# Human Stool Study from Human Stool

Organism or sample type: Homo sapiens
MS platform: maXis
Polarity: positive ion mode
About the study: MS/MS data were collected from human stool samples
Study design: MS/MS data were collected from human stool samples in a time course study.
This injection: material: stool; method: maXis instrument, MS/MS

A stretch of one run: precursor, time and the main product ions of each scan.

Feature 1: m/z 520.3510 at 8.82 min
184.078:100%; 104.110:24%
520.351:17%; 125.003:9%
337.277:8%; 185.081:7%
105.114:6%; 166.066:5%
502.340:5%; 189.064:5%

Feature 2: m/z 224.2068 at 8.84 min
224.207:100%; 168.140:52%
123.120:19%; 133.104:18%
151.117:16%; 98.062:15%
152.110:15%; 110.975:14%
109.104:14%; 98.980:14%

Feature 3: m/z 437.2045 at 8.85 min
437.204:100%; 435.281:12%
299.266:10%; 303.127:10%
349.206:8%; 147.117:7%
352.251:7%; 135.120:7%
300.206:7%; 201.159:6%

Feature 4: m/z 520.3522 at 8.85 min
184.078:100%; 104.110:20%
520.353:14%; 185.082:8%
125.003:6%; 502.343:6%
337.278:4%; 258.116:4%
166.068:2%; 503.341:2%

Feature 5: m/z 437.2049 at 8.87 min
437.203:100%; 299.268:17%
303.127:17%; 304.135:16%
435.280:12%; 352.258:11%
149.135:8%; 159.121:8%
213.019:7%; 334.238:6%

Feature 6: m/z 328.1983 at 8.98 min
131.053:100%; 103.059:35%
161.064:33%; 132.057:14%
187.078:12%; 152.111:8%
109.106:7%; 119.093:6%
93.073:6%; 137.060:5%

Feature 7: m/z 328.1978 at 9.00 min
131.053:100%; 161.062:33%
103.058:33%; 167.136:14%
132.055:9%; 247.128:6%
162.066:6%; 104.063:5%
152.112:5%; 196.184:5%

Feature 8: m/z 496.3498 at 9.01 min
184.077:100%; 185.079:18%
125.004:15%; 479.262:6%
139.053:6%; 494.331:6%
493.275:5%; 187.931:5%
443.129:5%; 203.184:5%

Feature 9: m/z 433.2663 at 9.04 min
433.268:100%; 175.149:16%
105.069:16%; 355.236:15%
373.242:15%; 161.134:13%
179.116:13%; 107.102:12%
159.057:12%; 98.988:12%

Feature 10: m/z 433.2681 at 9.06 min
433.266:100%; 331.228:16%
373.249:14%; 165.097:9%
131.087:9%; 147.125:8%
355.227:8%; 321.153:7%
313.225:7%; 431.253:7%

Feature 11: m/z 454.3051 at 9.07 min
313.282:100%; 314.284:29%
282.287:16%; 155.015:10%
137.046:9%; 133.101:9%
283.287:8%; 239.243:8%
193.096:8%; 135.084:8%

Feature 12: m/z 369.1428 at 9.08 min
177.059:100%; 145.033:83%
285.121:32%; 267.172:25%
117.039:22%; 178.063:22%
221.067:22%; 149.066:21%
136.056:19%; 151.080:18%

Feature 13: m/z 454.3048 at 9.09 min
313.282:100%; 314.284:16%
282.287:16%; 155.015:12%
216.065:5%; 239.245:5%
283.288:4%; 98.986:4%
257.253:4%; 109.102:4%

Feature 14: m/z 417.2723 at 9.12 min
417.272:100%; 119.089:49%
315.250:37%; 95.090:29%
97.106:19%; 151.077:18%
133.068:18%; 165.096:16%
316.236:15%; 143.086:15%

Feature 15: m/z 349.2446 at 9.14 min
349.244:100%; 137.064:12%
311.202:11%; 283.166:11%
187.083:9%; 165.096:9%
293.191:8%; 301.671:8%
253.127:8%; 177.168:8%

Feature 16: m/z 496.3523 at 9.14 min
184.078:100%; 104.110:20%
496.353:17%; 125.003:7%
313.282:6%; 185.082:6%
478.342:6%; 165.094:4%
258.118:3%; 199.040:2%

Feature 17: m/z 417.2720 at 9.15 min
417.273:100%; 315.237:21%
119.089:17%; 316.239:17%
133.070:15%; 401.274:15%
184.093:13%; 117.085:12%
81.101:12%; 234.177:12%

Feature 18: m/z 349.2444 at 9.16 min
349.244:100%; 149.108:15%
133.110:14%; 159.119:13%
331.323:13%; 131.087:8%
171.122:8%; 311.199:8%
142.113:7%; 134.065:7%

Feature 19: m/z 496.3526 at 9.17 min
184.078:100%; 104.111:22%
496.352:13%; 125.004:10%
313.281:7%; 478.338:6%
185.080:5%; 166.067:3%
258.117:2%; 479.344:2%

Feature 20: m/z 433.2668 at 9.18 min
433.268:100%; 331.227:20%
373.241:17%; 119.090:13%
173.142:11%; 221.057:10%
165.096:9%; 95.088:9%
167.057:9%; 184.238:8%

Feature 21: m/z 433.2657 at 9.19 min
433.267:100%; 373.242:33%
159.119:28%; 350.169:27%
149.101:26%; 131.112:26%
133.112:23%; 145.067:20%
120.092:19%; 143.046:19%

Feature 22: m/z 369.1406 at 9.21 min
177.060:100%; 145.032:70%
161.064:34%; 253.088:32%
285.119:24%; 117.038:17%
219.070:17%; 286.116:16%
178.060:14%; 133.070:12%

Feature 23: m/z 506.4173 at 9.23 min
506.417:100%; 104.110:73%
132.106:29%; 504.382:25%
192.115:16%; 184.079:16%
420.153:15%; 503.327:13%
235.171:12%; 338.209:12%

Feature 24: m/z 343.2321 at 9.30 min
343.235:100%; 104.059:29%
179.132:24%; 138.096:22%
132.054:22%; 131.052:20%
112.079:17%; 103.059:16%
139.098:13%; 180.135:13%

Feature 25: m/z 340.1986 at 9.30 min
131.053:100%; 179.135:68%
161.064:66%; 112.079:54%
103.057:33%; 164.112:33%
178.128:23%; 340.199:19%
138.094:18%; 133.103:12%

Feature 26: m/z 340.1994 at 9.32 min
131.053:100%; 179.135:71%
112.080:55%; 161.064:36%
164.112:29%; 103.057:28%
340.199:25%; 138.094:19%
178.126:15%; 149.138:14%

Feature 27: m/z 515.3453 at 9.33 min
515.347:100%; 497.335:28%
498.340:17%; 459.263:10%
137.050:9%; 513.336:9%
499.345:8%; 485.396:8%
208.135:8%; 366.199:7%

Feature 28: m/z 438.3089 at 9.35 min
266.292:100%; 284.303:43%
155.013:17%; 267.295:15%
267.167:13%; 165.095:11%
189.166:11%; 205.199:10%
159.120:10%; 187.155:10%

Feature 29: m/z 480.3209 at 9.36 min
339.298:100%; 184.078:99%
165.094:70%; 104.110:65%
340.296:25%; 125.006:24%
151.084:18%; 265.256:17%
166.065:14%; 308.300:14%

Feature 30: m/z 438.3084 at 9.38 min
266.289:100%; 284.301:40%
267.294:24%; 438.306:16%
155.016:16%; 173.141:13%
133.109:12%; 285.303:12%
201.169:12%; 98.989:11%

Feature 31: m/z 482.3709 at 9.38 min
184.078:100%; 104.110:84%
482.371:70%; 125.003:53%
339.295:38%; 308.298:34%
165.095:29%; 313.280:25%
340.301:17%; 166.063:17%

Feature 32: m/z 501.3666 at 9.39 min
501.367:100%; 499.379:16%
186.080:11%; 184.078:9%
224.095:8%; 459.271:8%
499.273:8%; 365.221:7%
445.287:7%; 466.280:7%

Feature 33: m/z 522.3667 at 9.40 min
184.078:100%; 522.367:20%
104.109:12%; 125.003:10%
339.294:8%; 185.082:8%
504.357:7%; 245.153:6%
505.351:4%; 327.199:3%

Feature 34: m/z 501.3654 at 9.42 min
501.365:100%; 499.385:21%
165.059:9%; 198.977:9%
119.089:8%; 184.078:8%
327.670:8%; 498.340:8%
145.040:7%; 323.685:7%

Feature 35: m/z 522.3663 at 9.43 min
184.078:100%; 104.110:29%
522.369:16%; 125.002:7%
339.297:7%; 504.352:7%
185.083:6%; 258.113:3%
166.065:3%; 245.153:3%

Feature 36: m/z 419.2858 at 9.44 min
419.285:100%; 359.262:25%
417.274:15%; 109.106:13%
360.267:12%; 153.027:11%
127.114:10%; 161.007:10%
104.111:10%; 196.094:10%

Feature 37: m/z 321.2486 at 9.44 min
151.115:100%; 179.146:20%
147.119:11%; 135.085:10%
121.101:9%; 123.084:9%
137.060:9%; 152.119:7%
180.155:7%; 122.075:7%

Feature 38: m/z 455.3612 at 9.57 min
155.014:100%; 189.168:61%
201.169:56%; 203.184:54%
191.183:44%; 409.356:37%
205.159:35%; 98.987:34%
215.181:30%; 147.120:27%

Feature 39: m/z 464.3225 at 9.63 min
292.305:100%; 464.321:19%
165.061:16%; 390.284:15%
310.319:13%; 189.128:13%
155.012:12%; 253.123:12%
149.096:12%; 373.269:10%

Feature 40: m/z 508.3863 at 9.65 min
184.079:100%; 104.110:78%
508.385:40%; 166.070:16%
125.006:15%; 293.213:10%
165.096:9%; 506.391:9%
460.233:8%; 242.148:8%

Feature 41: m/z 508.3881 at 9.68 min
184.078:100%; 104.110:66%
508.386:55%; 125.003:28%
475.261:27%; 506.368:24%
327.193:21%; 195.008:20%
137.064:19%; 181.028:18%

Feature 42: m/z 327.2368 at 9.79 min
327.237:100%; 325.213:29%
159.121:17%; 123.121:17%
151.115:15%; 324.164:15%
289.262:14%; 237.181:12%
236.092:11%; 135.118:11%

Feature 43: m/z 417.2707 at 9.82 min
417.271:100%; 137.063:34%
147.120:31%; 357.249:28%
135.121:23%; 341.297:21%
159.120:20%; 217.202:20%
161.133:20%; 121.105:18%

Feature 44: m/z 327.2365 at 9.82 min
327.235:100%; 325.218:28%
109.103:21%; 135.119:18%
204.190:14%; 134.113:14%
285.159:13%; 216.131:13%
111.117:13%; 270.097:13%

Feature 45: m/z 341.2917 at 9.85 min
135.047:100%; 159.118:20%
323.277:16%; 341.292:14%
105.037:14%; 213.167:12%
112.078:12%; 133.070:12%
109.104:11%; 147.120:11%

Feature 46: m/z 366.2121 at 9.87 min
177.058:100%; 327.233:65%
145.031:55%; 366.207:42%
151.075:33%; 253.087:33%
131.087:31%; 162.068:28%
161.063:27%; 325.202:25%

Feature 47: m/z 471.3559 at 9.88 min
471.356:100%; 191.186:26%
409.352:26%; 189.167:22%
203.183:22%; 173.138:22%
453.358:22%; 437.367:20%
205.195:20%; 131.091:19%

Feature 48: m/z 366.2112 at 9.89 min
145.031:100%; 327.236:59%
177.058:53%; 225.097:33%
161.063:32%; 239.142:28%
275.159:24%; 105.073:22%
366.213:21%; 137.059:21%

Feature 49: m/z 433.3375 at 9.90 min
271.210:100%; 273.226:71%
253.199:66%; 272.215:48%
255.215:37%; 147.119:33%
289.221:29%; 275.162:25%
257.143:24%; 157.106:23%

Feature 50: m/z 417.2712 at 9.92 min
417.271:100%; 357.246:19%
315.236:14%; 415.256:13%
121.106:10%; 245.229:9%
161.137:9%; 317.257:9%
362.177:9%; 147.120:9%

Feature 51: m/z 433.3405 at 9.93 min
271.212:100%; 289.224:82%
161.136:61%; 253.199:55%
255.216:49%; 257.148:44%
273.230:34%; 173.137:30%
275.161:26%; 315.261:25%

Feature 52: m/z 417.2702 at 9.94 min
417.269:100%; 357.245:18%
315.236:15%; 257.151:10%
351.265:10%; 135.118:9%
133.104:9%; 358.246:9%
339.232:8%; 137.061:7%

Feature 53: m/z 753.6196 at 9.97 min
359.302:100%; 360.306:25%
341.291:18%; 135.120:13%
323.279:13%; 163.152:11%
195.142:11%; 149.136:11%
263.206:10%; 177.167:10%

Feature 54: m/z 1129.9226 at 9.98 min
359.303:100%; 360.305:25%
341.291:13%; 323.279:6%
177.168:4%; 149.136:4%
342.294:4%; 195.142:4%
169.126:3%; 249.190:3%

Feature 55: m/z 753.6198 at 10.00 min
359.303:100%; 360.305:32%
341.291:19%; 149.136:17%
163.152:14%; 195.143:13%
249.190:13%; 323.280:13%
263.206:13%; 135.120:13%

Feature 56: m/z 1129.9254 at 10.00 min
359.303:100%; 360.306:25%
341.291:16%; 323.280:5%
249.190:4%; 195.143:4%
342.293:4%; 149.136:4%
169.125:3%; 361.309:3%

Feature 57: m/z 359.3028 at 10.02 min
135.120:100%; 149.136:79%
121.104:67%; 109.104:61%
107.089:57%; 359.303:49%
163.152:44%; 147.120:44%
195.142:36%; 177.167:31%

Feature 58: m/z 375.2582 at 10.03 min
375.259:100%; 195.139:18%
121.103:15%; 135.119:14%
177.168:14%; 359.288:14%
205.200:12%; 165.096:12%
119.090:10%; 149.137:10%

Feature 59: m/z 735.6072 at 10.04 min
359.302:100%; 323.275:41%
353.209:34%; 301.154:31%
341.292:30%; 163.151:29%
135.121:28%; 358.217:26%
209.159:21%; 277.223:20%

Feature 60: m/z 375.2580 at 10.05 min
375.257:100%; 359.348:15%
257.143:12%; 171.124:11%
147.119:11%; 217.096:10%
347.258:10%; 203.184:10%
255.103:9%; 154.094:9%
